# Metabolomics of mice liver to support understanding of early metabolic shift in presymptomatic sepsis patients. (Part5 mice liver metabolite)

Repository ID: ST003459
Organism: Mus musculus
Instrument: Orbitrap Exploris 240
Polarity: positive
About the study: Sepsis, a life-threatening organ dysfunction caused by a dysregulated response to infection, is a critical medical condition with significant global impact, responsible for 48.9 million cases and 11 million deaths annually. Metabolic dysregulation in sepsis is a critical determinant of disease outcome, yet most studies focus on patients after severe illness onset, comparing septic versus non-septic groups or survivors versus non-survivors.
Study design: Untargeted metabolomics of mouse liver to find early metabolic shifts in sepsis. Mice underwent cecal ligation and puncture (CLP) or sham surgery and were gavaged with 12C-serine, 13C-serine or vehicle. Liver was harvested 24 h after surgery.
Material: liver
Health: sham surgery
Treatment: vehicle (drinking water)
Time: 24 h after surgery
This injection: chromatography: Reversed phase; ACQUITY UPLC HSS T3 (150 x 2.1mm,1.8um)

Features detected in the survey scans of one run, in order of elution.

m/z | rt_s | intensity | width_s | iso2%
427.378 | 706 | 2.3e5 | 36 | -
609.380 | 706 | 8.1e4 | 36 | -
319.284 | 706 | 7.8e4 | 19 | -
658.510 | 707 | 5.4e5 | 7 | -
84.044 | 707 | 9.9e4 | 90 | -
512.795 | 707 | 7.9e4 | 40 | -
311.164 | 708 | 1.2e5 | 5 | -
818.606 | 708 | 1.1e5 | 25 | -
774.558 | 708 | 8.6e4 | 5 | -
444.405 | 708 | 8.3e4 | 34 | -
471.795 | 708 | 8.0e4 | 9 | -
521.829 | 708 | 7.9e4 | 19 | -
614.484 | 709 | 7.4e5 | 7 | -
557.348 | 709 | 1.0e5 | 41 | -
369.384 | 710 | 2.4e5 | 7 | -
86.060 | 710 | 8.9e4 | 123 | -
570.458 | 710 | 8.1e5 | 7 | -
430.389 | 710 | 7.4e5 | 6 | -
730.531 | 710 | 1.2e5 | 7 | -
469.329 | 710 | 8.8e4 | 11 | -
271.206 | 711 | 9.0e4 | 5 | -
415.211 | 711 | 7.9e4 | 21 | -
129.055 | 712 | 1.3e5 | 23 | -
571.461 | 712 | 2.8e5 | 7 | -
139.112 | 712 | 8.8e4 | 118 | -
526.431 | 714 | 9.2e5 | 7 | -
686.504 | 714 | 1.9e5 | 9 | -
469.295 | 714 | 9.5e4 | 20 | -
189.112 | 714 | 8.1e4 | 74 | -
285.298 | 714 | 8.6e4 | 87 | -
277.180 | 714 | 8.2e4 | 73 | -
377.229 | 715 | 2.4e5 | 5 | -
348.275 | 715 | 1.2e5 | 7 | -
253.180 | 715 | 9.5e4 | 62 | -
343.296 | 715 | 8.4e4 | 42 | -
315.134 | 715 | 8.2e4 | 11 | -
87.085 | 716 | 1.8e5 | 7 | -
270.279 | 716 | 1.6e5 | 7 | -
135.117 | 716 | 8.9e4 | 55 | -
303.253 | 716 | 7.9e4 | 4 | -
482.405 | 717 | 7.8e5 | 8 | -
642.479 | 717 | 2.3e5 | 9 | -
271.206 | 718 | 8.2e4 | 5 | -
469.329 | 718 | 7.8e4 | 5 | -
481.817 | 718 | 6.3e5 | 3 | -
308.899 | 718 | 4.8e5 | 5 | -
149.961 | 718 | 4.1e5 | 3 | -
181.987 | 718 | 2.0e5 | 7 | -
642.567 | 718 | 9.4e4 | 36 | -
200.164 | 718 | 8.7e4 | 7 | -
300.290 | 719 | 4.0e5 | 6 | -
394.353 | 719 | 2.5e5 | 16 | -
322.272 | 719 | 1.2e5 | 4 | -
98.079 | 719 | 8.4e4 | 88 | -
551.345 | 719 | 8.3e4 | 23 | -
507.793 | 720 | 6.3e5 | 5 | -
521.773 | 720 | 5.6e5 | 5 | -
517.778 | 720 | 1.4e5 | 19 | -
279.232 | 720 | 9.5e4 | 101 | -
503.799 | 720 | 7.9e4 | 22 | -
388.394 | 721 | 2.3e5 | 7 | -
598.453 | 721 | 3.2e5 | 9 | -
533.280 | 721 | 1.6e5 | 7 | -
287.269 | 721 | 7.8e4 | 10 | -
554.429 | 725 | 3.3e5 | 9 | 17
631.393 | 725 | 9.7e4 | 9 | -
267.230 | 725 | 8.4e4 | 15 | -
503.822 | 726 | 5.5e5 | 3 | -
471.796 | 726 | 3.0e5 | 3 | -
760.462 | 727 | 1.3e5 | 6 | -
388.342 | 727 | 1.2e5 | 7 | -
99.080 | 727 | 8.3e4 | 11 | -
434.852 | 728 | 9.3e4 | 186 | -
702.536 | 729 | 1.5e5 | 7 | -
127.112 | 730 | 8.0e4 | 20 | -
278.245 | 731 | 9.5e5 | 5 | -
510.400 | 731 | 3.0e5 | 9 | -
658.510 | 731 | 1.8e5 | 8 | -
344.316 | 732 | 1.7e5 | 5 | -
730.531 | 732 | 9.5e4 | 6 | -
466.374 | 733 | 2.0e5 | 10 | -
614.484 | 733 | 2.6e5 | 7 | -
686.505 | 733 | 1.2e5 | 9 | -
491.309 | 733 | 9.2e4 | 26 | -
123.055 | 734 | 8.4e4 | 30 | -
481.891 | 734 | 7.8e4 | 4 | -
230.183 | 735 | 8.6e4 | 30 | -
543.842 | 735 | 9.3e4 | 47 | -
337.272 | 735 | 9.0e4 | 78 | -
570.457 | 736 | 2.5e5 | 7 | -
297.279 | 736 | 1.7e5 | 9 | -
246.863 | 737 | 8.3e4 | 13 | -
642.479 | 739 | 2.0e5 | 8 | -
309.240 | 739 | 1.1e5 | 20 | -
474.415 | 739 | 1.0e5 | 34 | -
526.431 | 739 | 2.5e5 | 8 | -
150.112 | 739 | 8.1e4 | 30 | -
422.348 | 741 | 9.8e4 | 17 | -
579.361 | 741 | 8.2e4 | 3 | -
482.405 | 742 | 2.9e5 | 8 | -
598.452 | 742 | 2.5e5 | 8 | -
480.374 | 742 | 1.0e5 | 34 | -
244.191 | 742 | 8.3e4 | 69 | -
287.258 | 743 | 8.0e4 | 9 | -
385.379 | 743 | 2.1e5 | 7 | -
397.272 | 743 | 8.1e4 | 12 | -
313.274 | 744 | 4.7e5 | 8 | -
438.379 | 744 | 3.1e5 | 7 | -
129.055 | 744 | 7.9e4 | 24 | -
331.284 | 745 | 5.1e5 | 7 | -
289.274 | 745 | 3.0e5 | 11 | -
439.379 | 745 | 2.2e5 | 26 | -
369.240 | 745 | 1.2e5 | 7 | -
144.983 | 745 | 7.9e4 | 49 | -
394.353 | 745 | 1.9e5 | 9 | -
479.371 | 746 | 3.1e5 | 34 | -
554.428 | 746 | 2.2e5 | 7 | -
350.327 | 746 | 1.7e5 | 9 | -
333.300 | 746 | 2.8e5 | 9 | -
427.303 | 746 | 2.1e5 | 7 | -
377.326 | 746 | 1.2e5 | 6 | -
305.247 | 747 | 9.7e4 | 3 | -
555.430 | 748 | 8.5e4 | 4 | -
348.275 | 749 | 2.3e5 | 6 | -
491.309 | 750 | 7.8e4 | 25 | -
510.400 | 751 | 2.2e5 | 9 | -
197.154 | 751 | 9.3e4 | 32 | -
546.488 | 751 | 8.2e4 | 5 | -
237.221 | 751 | 7.9e4 | 18 | -
315.134 | 751 | 7.9e4 | 23 | -
135.117 | 752 | 8.8e4 | 11 | -
808.577 | 754 | 1.4e5 | 73 | -
193.143 | 755 | 8.4e4 | 66 | -
200.165 | 755 | 7.8e4 | 9 | -
546.488 | 756 | 8.0e4 | 13 | -
507.793 | 757 | 4.6e5 | 3 | -
521.772 | 757 | 3.8e5 | 3 | -
481.817 | 757 | 2.7e5 | 3 | -
537.536 | 757 | 2.1e5 | 140 | -
502.839 | 757 | 2.0e5 | 3 | -
716.552 | 757 | 1.3e5 | 9 | -
181.987 | 757 | 1.2e5 | 24 | -
535.335 | 757 | 1.0e5 | 34 | -
300.290 | 757 | 8.4e4 | 17 | -
672.526 | 760 | 2.3e5 | 12 | -
369.384 | 760 | 8.4e4 | 16 | -
628.499 | 763 | 3.1e5 | 12 | -
600.698 | 764 | 8.6e4 | 25 | -
343.296 | 764 | 8.0e4 | 14 | -
584.473 | 766 | 4.0e5 | 12 | -
285.221 | 767 | 1.3e5 | 7 | -
540.447 | 768 | 4.2e5 | 12 | -
619.527 | 768 | 8.6e4 | 19 | -
517.778 | 770 | 9.0e4 | 33 | -
494.173 | 771 | 9.4e4 | 4 | -
445.120 | 771 | 7.9e4 | 5 | -
496.421 | 772 | 4.6e5 | 13 | -
483.816 | 772 | 9.9e4 | 18 | -
503.799 | 773 | 8.8e4 | 40 | -
163.075 | 773 | 8.1e4 | 26 | -
135.117 | 773 | 7.9e4 | 41 | -
543.842 | 774 | 7.9e4 | 5 | -
304.261 | 775 | 2.9e5 | 6 | -
452.395 | 775 | 3.3e5 | 11 | -
408.368 | 776 | 1.8e5 | 12 | -
331.889 | 777 | 7.8e4 | 10 | -
136.990 | 777 | 1.0e5 | 23 | -
183.138 | 777 | 8.2e4 | 76 | -
99.080 | 778 | 8.0e4 | 45 | -
684.203 | 779 | 7.8e4 | 12 | -
388.323 | 780 | 1.8e5 | 7 | -
394.352 | 780 | 8.4e4 | 13 | -
207.159 | 780 | 7.8e4 | 9 | -
683.543 | 781 | 8.0e5 | 5 | -
362.327 | 781 | 6.2e5 | 5 | -
374.307 | 781 | 4.3e5 | 6 | -
239.237 | 781 | 4.2e5 | 6 | -
379.263 | 781 | 1.9e5 | 7 | -
357.281 | 781 | 1.1e5 | 6 | -
213.185 | 781 | 8.5e4 | 44 | -
806.569 | 781 | 6.5e5 | 68 | -
257.247 | 781 | 1.2e5 | 13 | -
125.032 | 781 | 1.0e5 | 122 | -
818.606 | 781 | 1.0e5 | 64 | -
521.829 | 781 | 7.8e4 | 13 | -
393.278 | 782 | 1.0e5 | 7 | -
84.044 | 782 | 8.3e4 | 132 | -
270.279 | 783 | 1.4e5 | 10 | -
585.476 | 783 | 9.6e4 | 4 | -
486.813 | 784 | 8.3e4 | 3 | -
807.573 | 785 | 3.1e5 | 79 | -
540.447 | 786 | 2.5e5 | 8 | -
716.552 | 787 | 8.7e4 | 9 | -
193.143 | 788 | 8.5e4 | 28 | -
672.525 | 789 | 1.6e5 | 9 | -
557.348 | 789 | 1.0e5 | 94 | -
481.817 | 789 | 7.0e5 | 3 | -
507.793 | 789 | 5.4e5 | 3 | -
521.773 | 789 | 4.6e5 | 3 | -
502.839 | 789 | 3.7e5 | 3 | -
517.779 | 789 | 1.5e5 | 7 | -
496.421 | 790 | 2.4e5 | 7 | -
258.214 | 790 | 8.5e4 | 87 | -
511.327 | 791 | 7.8e4 | 12 | -
628.499 | 792 | 2.0e5 | 10 | -
408.368 | 793 | 1.2e5 | 6 | -
543.842 | 793 | 1.0e5 | 10 | -
535.335 | 795 | 9.7e4 | 68 | -
325.199 | 795 | 8.0e4 | 19 | -
619.527 | 795 | 7.9e4 | 15 | -
584.473 | 796 | 2.5e5 | 9 | -
532.711 | 796 | 8.1e4 | 5 | -
491.309 | 797 | 9.4e4 | 102 | -
296.899 | 798 | 8.8e4 | 198 | -
540.447 | 799 | 2.8e5 | 11 | -
131.070 | 800 | 8.2e4 | 28 | -
496.421 | 802 | 2.9e5 | 11 | -
346.274 | 804 | 1.1e5 | 6 | -
612.468 | 804 | 8.5e4 | 13 | -
285.298 | 806 | 8.8e4 | 42 | -
452.395 | 806 | 2.0e5 | 11 | -
408.368 | 806 | 1.0e5 | 13 | -
477.301 | 806 | 9.7e4 | 12 | -
568.442 | 810 | 1.2e5 | 8 | -
481.891 | 811 | 8.5e4 | 74 | -
427.391 | 812 | 1.8e5 | 6 | -
303.289 | 814 | 1.5e5 | 12 | -
702.214 | 815 | 8.6e4 | 11 | -
524.415 | 816 | 1.0e5 | 15 | -
513.322 | 816 | 9.3e4 | 76 | -
565.855 | 819 | 1.0e5 | 32 | -
365.303 | 819 | 9.0e4 | 30 | -
131.070 | 819 | 8.0e4 | 26 | -
187.133 | 819 | 7.9e4 | 21 | -
243.195 | 820 | 8.9e4 | 120 | -
193.970 | 820 | 8.6e4 | 47 | -
366.373 | 822 | 2.5e5 | 32 | -
480.390 | 822 | 9.7e4 | 11 | -
139.112 | 822 | 8.0e4 | 15 | -
270.279 | 822 | 8.9e4 | 22 | -
469.296 | 822 | 8.9e4 | 32 | -
672.526 | 823 | 1.1e5 | 9 | -
340.394 | 825 | 1.1e5 | 21 | -
379.282 | 825 | 9.2e4 | 9 | -
628.499 | 826 | 1.3e5 | 8 | -
472.781 | 827 | 8.6e4 | 4 | -
137.096 | 827 | 8.8e4 | 80 | -
471.795 | 829 | 6.3e5 | 5 | -
470.812 | 829 | 4.5e5 | 5 | -
483.816 | 829 | 4.2e5 | 3 | -
294.920 | 829 | 3.5e5 | 5 | -
469.799 | 829 | 1.6e5 | 7 | -
99.080 | 829 | 8.9e4 | 59 | -
453.785 | 831 | 2.5e5 | 7 | -
584.473 | 831 | 2.0e5 | 10 | -
507.794 | 831 | 2.5e5 | 5 | -
587.868 | 832 | 8.4e4 | 22 | -
579.362 | 833 | 9.8e4 | 24 | -
540.447 | 833 | 2.5e5 | 8 | -
213.160 | 833 | 8.0e4 | 16 | -
129.048 | 835 | 8.4e4 | 9 | -
285.298 | 835 | 8.0e4 | 15 | -
427.378 | 836 | 9.7e4 | 24 | -
308.295 | 837 | 1.1e5 | 7 | -
365.303 | 837 | 8.2e4 | 5 | -
496.421 | 838 | 3.0e5 | 7 | -
650.307 | 838 | 1.1e5 | 49 | -
85.101 | 838 | 9.6e4 | 7 | -
521.829 | 839 | 7.9e4 | 13 | -
700.261 | 841 | 8.8e4 | 10 | -
452.395 | 841 | 2.8e5 | 8 | -
190.988 | 842 | 8.9e4 | 25 | -
503.799 | 842 | 7.8e4 | 31 | -
303.289 | 844 | 2.9e5 | 7 | -
408.368 | 844 | 1.9e5 | 7 | -
649.303 | 845 | 3.1e5 | 46 | -
568.442 | 845 | 8.6e4 | 8 | -
570.458 | 845 | 8.0e4 | 68 | -
670.233 | 845 | 2.5e5 | 48 | -
518.369 | 846 | 1.0e5 | 10 | -
469.296 | 846 | 8.4e4 | 45 | -
632.277 | 846 | 2.4e5 | 47 | -
347.316 | 847 | 1.2e5 | 9 | -
174.962 | 847 | 7.9e4 | 9 | -
654.259 | 848 | 5.7e5 | 46 | -
364.343 | 848 | 1.7e5 | 7 | -
297.279 | 849 | 1.8e5 | 8 | -
631.392 | 851 | 8.9e4 | 35 | -
143.070 | 851 | 8.1e4 | 29 | -
246.178 | 852 | 9.3e4 | 11 | -
495.224 | 852 | 8.2e4 | 56 | -
655.262 | 852 | 1.7e5 | 39 | -
579.361 | 852 | 8.2e4 | 40 | -
554.410 | 853 | 9.2e4 | 28 | -
197.154 | 855 | 8.9e4 | 13 | -
543.842 | 857 | 8.6e4 | 48 | -
206.988 | 857 | 8.0e4 | 8 | -
285.298 | 858 | 8.2e4 | 42 | -
199.133 | 859 | 8.4e4 | 26 | -
457.329 | 861 | 8.2e4 | 9 | -
125.107 | 862 | 8.1e4 | 5 | -
127.075 | 862 | 7.8e4 | 7 | -
136.990 | 862 | 8.2e4 | 55 | -
229.143 | 863 | 9.0e4 | 33 | -
113.096 | 863 | 8.5e4 | 34 | -
633.280 | 863 | 8.3e4 | 37 | -
109.065 | 864 | 8.0e4 | 31 | -
804.489 | 864 | 8.6e4 | 9 | -
371.226 | 864 | 8.2e4 | 14 | -
341.269 | 865 | 9.6e4 | 5 | -
117.018 | 865 | 8.4e4 | 5 | -
475.173 | 866 | 9.2e4 | 11 | -
356.279 | 868 | 1.8e5 | 7 | -
477.301 | 868 | 8.6e4 | 61 | -
287.149 | 870 | 8.2e4 | 40 | -
153.127 | 870 | 8.0e4 | 11 | -
207.159 | 872 | 7.8e4 | 33 | -
172.170 | 872 | 7.9e4 | 7 | -
103.075 | 874 | 8.0e4 | 35 | -
334.308 | 877 | 1.1e5 | 16 | -
557.348 | 880 | 8.8e4 | 32 | -
184.133 | 885 | 8.2e4 | 9 | -
367.281 | 887 | 7.8e4 | 7 | -
412.378 | 889 | 2.4e5 | 9 | -
362.298 | 894 | 1.2e5 | 9 | -
628.194 | 895 | 2.2e5 | 8 | -
630.194 | 895 | 1.1e5 | 7 | -
